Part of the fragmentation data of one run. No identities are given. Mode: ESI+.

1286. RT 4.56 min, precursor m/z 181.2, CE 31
{"msms": [[133.0,62],[134.1,100],[135.1,23],[148.9,27],[161.0,2],[162.0,3],[163.1,5]]}

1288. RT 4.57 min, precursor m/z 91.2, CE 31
{"msms": [[59.1,100],[60.4,13],[61.1,19],[62.2,34],[63.2,11],[71.2,5],[72.2,24],[73.1,82],[74.1,16],[91.2,14]]}

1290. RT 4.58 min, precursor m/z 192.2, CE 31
{"msms": [[119.1,100],[120.1,6]]}

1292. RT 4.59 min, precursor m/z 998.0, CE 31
{"msms": [[689.7,20],[760.5,29],[882.6,23],[892.2,22],[919.1,17],[953.3,19],[955.0,27],[962.6,30],[968.5,38],[969.4,23],[978.3,42],[980.7,52],[982.6,100],[985.3,42]]}

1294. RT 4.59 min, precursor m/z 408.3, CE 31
{"msms": [[173.1,27],[253.1,8],[271.1,5],[288.2,17],[289.2,5],[290.3,3],[306.2,43],[307.3,5],[316.2,17],[334.1,10],[345.3,8],[362.2,100],[363.3,14],[390.2,3]]}

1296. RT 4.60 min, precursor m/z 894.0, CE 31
{"msms": [[478.9,21],[764.6,55],[794.2,19],[823.3,17],[848.8,30],[851.4,22],[859.5,20],[864.6,19],[866.9,18],[872.7,21],[874.5,32],[875.5,100],[876.5,52],[884.5,32]]}

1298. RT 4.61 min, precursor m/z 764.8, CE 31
{"msms": [[594.9,69],[652.5,40],[672.7,41],[694.4,57],[695.5,36],[718.3,67],[720.2,51],[736.3,36],[745.4,53],[746.5,100],[747.5,78],[748.3,48],[752.0,35],[756.5,45]]}

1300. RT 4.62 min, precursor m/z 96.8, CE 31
{"msms": [[55.2,89],[67.2,3],[69.0,100],[79.2,47]]}

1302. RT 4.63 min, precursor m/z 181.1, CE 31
{"msms": [[132.1,3],[133.1,60],[134.1,100],[135.1,24],[149.0,19],[161.1,3],[162.0,4],[163.1,6]]}

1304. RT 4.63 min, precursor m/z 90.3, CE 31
{"msms": [[60.2,2],[61.5,15],[62.2,36],[72.1,100],[73.0,3]]}

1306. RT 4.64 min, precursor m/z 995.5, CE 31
{"msms": [[759.4,20],[865.7,25],[868.9,20],[879.5,22],[881.5,26],[931.5,21],[951.5,25],[955.6,22],[957.3,35],[966.1,23],[967.7,31],[976.6,82],[977.5,73],[978.5,100]]}

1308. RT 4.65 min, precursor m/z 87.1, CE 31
{"msms": [[55.2,3],[69.1,100]]}

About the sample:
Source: Rattus norvegicus
MS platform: Thermo Q Exactive Orbitrap
Method: positive mode, reversed phase C18-PFP
Material: brain tissue
Run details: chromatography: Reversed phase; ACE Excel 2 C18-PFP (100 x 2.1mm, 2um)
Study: Cocaine administration and withdrawal
Accession: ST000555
